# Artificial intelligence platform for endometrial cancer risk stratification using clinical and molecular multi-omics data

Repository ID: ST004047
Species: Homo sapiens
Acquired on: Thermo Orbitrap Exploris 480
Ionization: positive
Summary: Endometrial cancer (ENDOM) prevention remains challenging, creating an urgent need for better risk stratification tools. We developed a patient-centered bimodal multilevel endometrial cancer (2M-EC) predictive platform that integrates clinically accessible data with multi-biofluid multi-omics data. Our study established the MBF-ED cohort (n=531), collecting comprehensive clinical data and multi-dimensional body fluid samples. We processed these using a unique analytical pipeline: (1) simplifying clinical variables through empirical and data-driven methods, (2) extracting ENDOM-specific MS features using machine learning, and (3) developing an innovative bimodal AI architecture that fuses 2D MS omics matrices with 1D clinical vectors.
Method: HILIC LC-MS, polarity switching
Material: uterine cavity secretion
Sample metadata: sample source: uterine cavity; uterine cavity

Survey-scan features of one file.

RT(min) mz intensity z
2.79 84.398 7.2e6 -
2.80 758.569 4.1e8 1
2.80 760.583 1.6e8 1
2.80 130.159 1.2e7 1
2.81 732.553 4.0e7 1
2.81 744.553 5.1e6 1
2.82 730.538 9.8e6 1
2.87 136.062 1.0e7 1
2.90 114.066 6.8e7 -
2.91 137.046 5.5e8 1
2.91 138.043 8.2e6 1
2.95 159.028 7.1e6 1
2.97 614.447 7.4e6 1
2.98 86.071 7.1e6 -
2.98 136.048 5.9e6 -
3.01 268.104 2.2e9 1
3.01 115.063 1.1e7 -
3.01 137.059 8.7e6 -
3.01 86.071 7.8e6 -
3.02 114.066 9.1e8 1
3.02 136.062 4.0e8 1
3.02 227.125 9.4e6 1
3.02 266.089 8.9e6 -
3.08 126.022 1.2e7 -
3.08 658.474 9.8e6 1
3.08 816.575 8.9e6 -
3.08 154.017 6.5e6 -
3.09 331.205 6.7e7 1
3.09 197.981 1.0e7 -
3.09 790.558 9.4e6 1
3.09 541.117 5.9e6 1
3.09 213.955 5.5e6 -
3.12 448.342 6.3e6 1
3.13 466.014 5.8e6 1
3.14 428.374 2.1e7 1
3.14 339.047 1.5e7 1
3.14 702.500 1.2e7 1
3.14 450.040 9.8e6 1
3.14 215.049 9.0e6 1
3.15 426.358 3.9e7 1
3.19 424.342 2.3e7 1
3.21 400.342 6.3e7 1
3.21 111.055 1.1e7 1
3.21 74.097 6.8e6 -
3.22 317.189 6.7e6 1
3.23 746.526 7.6e6 1
3.27 448.342 1.4e7 1
3.30 428.374 4.1e7 1
3.30 372.311 1.1e7 1
3.31 426.358 7.9e7 1
3.31 166.072 1.4e7 1
3.31 111.055 1.0e7 -
3.31 790.552 6.8e6 1
3.32 424.342 4.8e7 1
3.32 102.128 7.3e6 -
3.34 701.559 1.5e7 1
3.34 703.574 1.1e7 1
3.35 400.342 1.4e8 1
3.35 84.081 6.2e6 -
3.36 74.097 5.4e6 -
3.37 398.327 1.8e7 1
3.38 394.295 8.3e6 1
3.38 396.311 5.5e6 1
3.42 358.295 5.9e6 1
3.43 370.295 1.7e7 1
3.44 372.311 2.5e7 1
3.44 533.341 5.9e6 2
3.44 729.590 5.4e6 1
3.45 210.080 1.2e7 1
3.46 701.559 3.0e7 1
3.46 703.574 2.5e7 1
3.46 368.280 1.4e7 1
3.47 723.541 6.9e6 1
3.47 725.556 5.5e6 1
3.47 466.330 5.4e6 1
3.49 675.543 8.4e6 1
3.51 136.062 2.4e7 -
3.52 344.280 2.0e7 1
3.52 508.376 6.2e6 -
3.52 506.360 5.5e6 1
3.52 555.354 5.3e6 2
3.53 342.264 1.1e7 1
3.53 836.543 7.3e6 1
3.53 651.535 6.8e6 1
3.55 524.371 1.5e8 -
3.55 627.534 2.9e7 1
3.55 526.377 8.7e6 1
3.55 625.519 5.2e6 1
3.56 812.543 8.2e6 1
3.57 480.345 2.7e7 1
3.57 466.329 9.8e6 1
3.57 577.367 7.7e6 2
3.57 599.503 6.9e6 1
3.57 510.355 6.2e6 -
3.58 208.133 7.6e6 -
3.59 520.340 6.2e7 1
3.59 464.314 7.0e6 1
3.59 558.296 5.9e6 1
3.61 496.339 3.5e8 1
3.61 518.322 5.4e7 1
